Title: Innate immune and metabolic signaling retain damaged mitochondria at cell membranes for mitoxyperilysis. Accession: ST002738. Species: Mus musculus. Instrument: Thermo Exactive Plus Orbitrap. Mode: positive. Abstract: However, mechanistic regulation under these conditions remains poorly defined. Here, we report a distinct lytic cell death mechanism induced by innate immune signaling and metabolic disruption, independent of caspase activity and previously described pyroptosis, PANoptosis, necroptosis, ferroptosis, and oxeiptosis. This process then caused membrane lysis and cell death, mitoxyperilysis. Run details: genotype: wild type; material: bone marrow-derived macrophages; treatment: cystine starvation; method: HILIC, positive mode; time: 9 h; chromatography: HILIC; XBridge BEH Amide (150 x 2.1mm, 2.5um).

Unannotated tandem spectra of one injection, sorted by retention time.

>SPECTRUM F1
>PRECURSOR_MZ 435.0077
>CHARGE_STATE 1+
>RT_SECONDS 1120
m/z (Th),Height
104.9923,100
105.9956,10
106.9965,21
186.9953,15
187.9987,3
188.9996,9
//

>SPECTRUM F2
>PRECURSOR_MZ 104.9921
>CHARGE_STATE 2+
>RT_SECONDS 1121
m/z (Th),Height
53.4329,61
54.5441,80
57.3359,72
58.7511,73
60.4655,70
67.9100,81
104.9921,100
//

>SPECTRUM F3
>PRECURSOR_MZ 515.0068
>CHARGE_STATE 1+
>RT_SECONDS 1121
m/z (Th),Height
104.9923,100
186.9953,69
268.9980,4
//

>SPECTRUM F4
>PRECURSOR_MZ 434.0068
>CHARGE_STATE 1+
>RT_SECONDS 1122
m/z (Th),Height
104.9923,100
105.9956,24
186.9953,16
187.9987,11
//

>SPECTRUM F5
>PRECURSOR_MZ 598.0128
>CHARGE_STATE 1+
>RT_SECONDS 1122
m/z (Th),Height
104.9923,100
105.9956,16
186.9953,79
187.9987,30
268.9146,5
268.9980,8
270.0014,6
350.9174,2
//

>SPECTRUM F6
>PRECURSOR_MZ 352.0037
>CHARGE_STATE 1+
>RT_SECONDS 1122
m/z (Th),Height
104.9923,100
105.9956,33
186.9119,4
186.9954,8
187.9987,8
//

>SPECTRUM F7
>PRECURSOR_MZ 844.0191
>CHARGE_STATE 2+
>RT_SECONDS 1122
m/z (Th),Height
104.9922,51
105.9955,5
186.9952,100
187.9985,24
268.9145,4
268.9978,57
270.0012,22
350.9172,4
//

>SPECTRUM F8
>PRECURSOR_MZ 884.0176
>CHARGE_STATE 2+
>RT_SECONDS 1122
m/z (Th),Height
186.9953,60
268.9980,100
270.0013,3
350.9174,6
351.0008,4
432.9209,4
433.0040,9
514.9243,7
596.9269,5
//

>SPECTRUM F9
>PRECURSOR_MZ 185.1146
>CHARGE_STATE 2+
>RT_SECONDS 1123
m/z (Th),Height
50.2403,1
56.1086,1
56.3589,1
56.5718,1
59.8486,1
62.1143,1
63.8440,1
66.9731,1
80.2013,1
83.0511,1
84.7147,1
91.2904,1
91.6222,9
105.7498,1
106.0344,1
108.2735,1
136.8712,1
149.5819,1
149.6700,1
166.7782,1
185.1149,100
194.6066,1
//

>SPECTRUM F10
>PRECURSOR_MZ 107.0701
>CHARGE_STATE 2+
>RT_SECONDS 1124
m/z (Th),Height
55.0589,3
57.4621,3
61.6607,3
62.3675,3
63.0442,8
80.7179,3
80.9855,3
89.0597,100
89.2732,3
91.0541,5
107.0700,3
121.4737,3
//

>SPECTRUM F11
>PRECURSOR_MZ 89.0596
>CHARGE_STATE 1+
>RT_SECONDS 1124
m/z (Th),Height
57.0684,2
58.0291,3
71.9557,2
72.0443,4
72.9371,3
77.9986,2
84.0965,2
87.0041,4
89.0597,100
//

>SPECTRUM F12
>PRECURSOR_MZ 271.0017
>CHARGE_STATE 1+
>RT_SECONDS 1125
m/z (Th),Height
104.9923,100
105.9956,10
106.9965,48
//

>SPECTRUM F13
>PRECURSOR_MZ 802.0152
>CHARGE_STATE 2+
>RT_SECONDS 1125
m/z (Th),Height
186.9953,74
268.9148,2
268.9979,100
270.0013,3
350.9174,11
351.0006,3
432.9207,6
433.0038,5
514.9242,9
596.9266,7
//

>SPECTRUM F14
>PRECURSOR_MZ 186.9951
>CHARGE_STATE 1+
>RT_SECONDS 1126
m/z (Th),Height
104.9923,100
//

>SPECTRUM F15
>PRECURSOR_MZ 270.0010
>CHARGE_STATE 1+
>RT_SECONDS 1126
m/z (Th),Height
104.9923,100
105.9956,48
//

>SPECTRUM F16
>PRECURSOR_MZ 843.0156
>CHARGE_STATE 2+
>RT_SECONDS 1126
m/z (Th),Height
104.9922,45
186.9952,100
268.9145,5
268.9978,63
350.9171,5
//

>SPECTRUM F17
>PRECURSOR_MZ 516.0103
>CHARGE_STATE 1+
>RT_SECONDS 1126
m/z (Th),Height
104.9923,100
105.9956,19
186.9953,53
187.9987,25
268.9980,2
270.0015,2
//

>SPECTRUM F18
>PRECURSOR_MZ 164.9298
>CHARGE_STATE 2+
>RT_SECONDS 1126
m/z (Th),Height
62.9819,40
164.9300,100
//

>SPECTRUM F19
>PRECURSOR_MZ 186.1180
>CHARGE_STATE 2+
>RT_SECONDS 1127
m/z (Th),Height
53.5760,1
59.9083,1
60.8987,1
64.9794,1
65.3258,1
68.3384,1
69.1385,1
70.7045,1
75.4387,1
80.1084,1
84.6054,1
88.6998,1
92.9216,1
93.0981,1
103.2782,1
109.7399,1
112.8672,1
115.0725,1
122.1387,1
139.4549,1
182.6693,1
186.1181,100
//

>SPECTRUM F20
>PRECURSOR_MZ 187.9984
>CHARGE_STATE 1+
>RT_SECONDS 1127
m/z (Th),Height
104.9923,100
105.9956,91
//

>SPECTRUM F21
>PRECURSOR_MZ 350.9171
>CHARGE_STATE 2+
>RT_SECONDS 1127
m/z (Th),Height
104.9923,100
186.9119,7
186.9953,12
//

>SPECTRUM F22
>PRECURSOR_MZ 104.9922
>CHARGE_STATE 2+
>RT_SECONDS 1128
m/z (Th),Height
59.6445,73
62.1465,66
63.8561,66
64.6424,87
77.9820,72
91.1023,90
104.9924,100
116.9474,90
//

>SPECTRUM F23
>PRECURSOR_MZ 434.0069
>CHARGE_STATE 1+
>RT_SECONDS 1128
m/z (Th),Height
104.9923,100
105.9956,25
186.9953,16
187.9987,10
//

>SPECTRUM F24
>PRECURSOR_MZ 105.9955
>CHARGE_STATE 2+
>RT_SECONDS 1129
m/z (Th),Height
50.8062,9
60.0446,100
64.9396,8
69.1482,9
72.0443,47
87.5171,11
91.6220,74
97.7289,9
97.7321,9
99.3491,10
102.7773,11
110.1102,9
116.3410,10
//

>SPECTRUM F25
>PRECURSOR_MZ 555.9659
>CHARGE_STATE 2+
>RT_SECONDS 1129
m/z (Th),Height
104.9922,86
186.9116,8
186.9952,39
268.9144,68
268.9978,5
310.0866,3
350.9172,100
351.9208,3
432.9205,14
450.8476,3
514.8416,3
514.9235,5
//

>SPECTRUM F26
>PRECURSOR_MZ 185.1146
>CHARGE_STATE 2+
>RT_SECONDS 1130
m/z (Th),Height
51.0581,1
51.0615,1
53.4147,1
55.0628,1
55.9863,1
57.8739,1
71.6725,1
72.2498,1
77.8154,1
91.6234,7
92.9356,1
100.1728,1
126.0505,1
175.2435,1
185.1148,100
197.0198,1
//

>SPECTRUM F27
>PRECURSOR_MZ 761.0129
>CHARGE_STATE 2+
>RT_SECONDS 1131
m/z (Th),Height
104.9922,58
186.9952,100
268.9146,7
268.9979,40
350.9173,4
//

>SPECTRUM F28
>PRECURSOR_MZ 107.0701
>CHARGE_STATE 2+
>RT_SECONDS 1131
m/z (Th),Height
52.6316,3
60.0569,3
63.0441,5
89.0597,100
91.0541,4
91.6207,20
91.6238,14
102.7299,4
107.0701,4
113.5654,3
122.7686,3
//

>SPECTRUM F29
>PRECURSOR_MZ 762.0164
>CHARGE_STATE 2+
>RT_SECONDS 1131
m/z (Th),Height
104.9922,67
105.9956,8
186.9952,100
187.9986,26
268.9145,6
268.9978,35
270.0012,16
350.9172,3
//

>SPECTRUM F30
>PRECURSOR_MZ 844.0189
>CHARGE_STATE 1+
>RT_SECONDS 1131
m/z (Th),Height
104.9922,50
105.9955,5
186.9952,100
187.9986,23
268.9146,5
268.9979,57
270.0013,22
350.9172,4
//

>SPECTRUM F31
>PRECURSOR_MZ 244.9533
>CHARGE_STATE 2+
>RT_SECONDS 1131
m/z (Th),Height
80.9478,100
104.9923,47
186.9121,3
//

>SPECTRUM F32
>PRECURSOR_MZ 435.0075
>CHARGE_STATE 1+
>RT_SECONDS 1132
m/z (Th),Height
104.9923,100
105.9956,10
106.9965,21
186.9953,15
187.9987,3
188.9996,9
//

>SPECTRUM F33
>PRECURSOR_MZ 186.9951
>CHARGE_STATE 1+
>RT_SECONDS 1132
m/z (Th),Height
104.9923,100
//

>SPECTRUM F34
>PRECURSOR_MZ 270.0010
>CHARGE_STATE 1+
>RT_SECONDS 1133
m/z (Th),Height
104.9923,100
105.9956,51
//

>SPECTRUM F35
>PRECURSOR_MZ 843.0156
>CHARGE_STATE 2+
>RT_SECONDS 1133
m/z (Th),Height
104.9922,44
186.9953,100
268.9146,5
268.9979,64
350.9173,6
//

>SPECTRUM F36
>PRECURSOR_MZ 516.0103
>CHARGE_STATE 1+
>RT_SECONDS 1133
m/z (Th),Height
104.9923,100
105.9956,20
186.9953,54
187.9987,26
268.9980,2
270.0013,2
//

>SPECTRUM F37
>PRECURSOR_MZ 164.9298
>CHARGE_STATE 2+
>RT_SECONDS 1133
m/z (Th),Height
62.9819,42
164.9301,100
//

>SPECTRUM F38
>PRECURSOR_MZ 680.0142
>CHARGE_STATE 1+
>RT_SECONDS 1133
m/z (Th),Height
104.9922,68
105.9956,9
186.9953,100
187.9986,33
268.9146,7
268.9979,25
270.0013,14
350.9174,2
//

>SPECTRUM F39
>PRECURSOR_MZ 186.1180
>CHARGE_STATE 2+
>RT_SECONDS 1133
m/z (Th),Height
53.4781,1
55.9765,1
60.1045,1
65.9943,1
66.1082,1
81.7537,1
84.8899,1
92.6987,1
95.5465,1
95.5631,1
105.0815,1
117.8685,1
122.1071,1
144.0128,1
159.8069,1
168.6652,1
186.1181,100
187.7900,1
192.3540,1
209.1286,1
//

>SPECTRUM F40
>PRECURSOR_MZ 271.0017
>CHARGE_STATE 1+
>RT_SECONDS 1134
m/z (Th),Height
104.9923,100
105.9956,11
106.9964,43
//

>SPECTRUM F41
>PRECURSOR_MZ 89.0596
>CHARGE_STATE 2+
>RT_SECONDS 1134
m/z (Th),Height
65.7411,3
68.9168,3
71.0684,3
72.0443,12
72.0807,4
72.9503,3
77.7590,3
84.0028,4
87.0040,6
89.0597,100
92.3286,3
94.6116,3
98.7415,3
//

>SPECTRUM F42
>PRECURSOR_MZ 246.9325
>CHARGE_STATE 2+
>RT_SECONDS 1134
m/z (Th),Height
62.9819,2
82.9448,24
104.9923,11
164.9300,100
186.9119,9
204.9224,3
//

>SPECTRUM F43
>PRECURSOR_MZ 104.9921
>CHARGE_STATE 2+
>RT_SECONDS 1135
m/z (Th),Height
52.2807,79
53.5794,100
61.6027,67
61.7565,80
62.7904,62
76.8146,76
89.2111,77
93.7584,84
93.9766,64
94.8785,85
113.0962,82
114.7717,76
//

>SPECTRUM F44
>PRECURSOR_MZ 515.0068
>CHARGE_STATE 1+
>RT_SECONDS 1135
m/z (Th),Height
104.9923,100
186.9953,68
268.9980,4
//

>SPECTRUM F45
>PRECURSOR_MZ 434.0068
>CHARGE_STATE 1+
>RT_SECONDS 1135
m/z (Th),Height
104.9923,100
105.9956,25
186.9953,16
187.9987,11
//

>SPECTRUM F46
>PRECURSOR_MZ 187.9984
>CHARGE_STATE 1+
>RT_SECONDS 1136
m/z (Th),Height
104.9923,100
105.9956,99
//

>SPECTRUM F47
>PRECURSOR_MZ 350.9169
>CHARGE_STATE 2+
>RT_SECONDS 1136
m/z (Th),Height
104.9923,100
186.9119,9
186.9953,13
//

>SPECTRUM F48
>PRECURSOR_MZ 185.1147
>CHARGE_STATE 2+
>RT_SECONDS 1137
m/z (Th),Height
57.2843,1
59.3247,1
60.2068,1
60.3927,1
64.5911,1
75.0361,1
89.0462,1
91.6213,8
107.0053,1
109.9694,1
129.0759,1
181.9920,1
185.1148,100
//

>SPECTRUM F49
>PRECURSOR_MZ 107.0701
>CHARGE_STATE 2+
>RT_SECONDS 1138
m/z (Th),Height
50.8924,2
57.7117,2
63.0442,5
65.6161,2
70.6173,2
70.9846,2
76.8868,2
77.7491,3
85.4240,3
86.2551,3
89.0597,100
91.6205,10
91.6237,18
107.0701,5
118.7155,3
//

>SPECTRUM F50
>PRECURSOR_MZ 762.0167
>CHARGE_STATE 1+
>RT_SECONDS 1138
m/z (Th),Height
104.9922,66
105.9956,8
186.9953,100
187.9986,27
268.9146,8
268.9979,35
270.0013,16
350.9173,4
//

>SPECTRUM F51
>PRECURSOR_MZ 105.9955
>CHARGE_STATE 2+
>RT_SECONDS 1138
m/z (Th),Height
50.0407,4
52.6722,5
60.0446,100
63.4809,5
72.0444,47
77.4287,5
77.6912,6
77.8907,5
88.0393,10
91.6214,34
91.6240,12
108.2187,5
112.6882,5
//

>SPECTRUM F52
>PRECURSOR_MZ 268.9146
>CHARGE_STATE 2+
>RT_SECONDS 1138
m/z (Th),Height
104.9923,100
//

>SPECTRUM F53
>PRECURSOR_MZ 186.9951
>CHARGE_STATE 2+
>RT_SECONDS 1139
m/z (Th),Height
104.9923,100
//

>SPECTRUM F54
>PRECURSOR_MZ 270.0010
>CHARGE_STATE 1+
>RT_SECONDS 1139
m/z (Th),Height
104.9923,100
105.9956,49
//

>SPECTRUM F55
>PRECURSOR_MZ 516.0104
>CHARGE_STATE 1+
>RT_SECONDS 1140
m/z (Th),Height
104.9923,100
105.9956,20
186.9953,55
187.9987,27
268.9980,3
270.0014,2
//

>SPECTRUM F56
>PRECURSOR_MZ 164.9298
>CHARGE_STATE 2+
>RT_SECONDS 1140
m/z (Th),Height
62.9819,39
82.9448,1
164.9300,100
//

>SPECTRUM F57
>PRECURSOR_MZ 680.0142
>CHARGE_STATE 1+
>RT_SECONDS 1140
m/z (Th),Height
104.9923,69
105.9956,9
186.9953,100
187.9987,33
268.9146,7
268.9980,25
270.0014,15
350.9173,3
//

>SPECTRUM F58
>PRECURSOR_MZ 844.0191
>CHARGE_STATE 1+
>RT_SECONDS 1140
m/z (Th),Height
104.9922,51
105.9956,5
186.9953,100
187.9986,23
268.9146,5
268.9979,57
270.0013,23
350.9173,5
//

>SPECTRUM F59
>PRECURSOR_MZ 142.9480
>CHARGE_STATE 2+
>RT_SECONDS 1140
m/z (Th),Height
55.0545,4
57.0701,2
83.0854,4
124.9375,100
142.9481,63
//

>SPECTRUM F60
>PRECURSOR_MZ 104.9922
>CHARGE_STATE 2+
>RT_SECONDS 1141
m/z (Th),Height
51.2764,98
51.6980,88
52.9898,99
55.6863,82
62.3437,82
109.9066,100
//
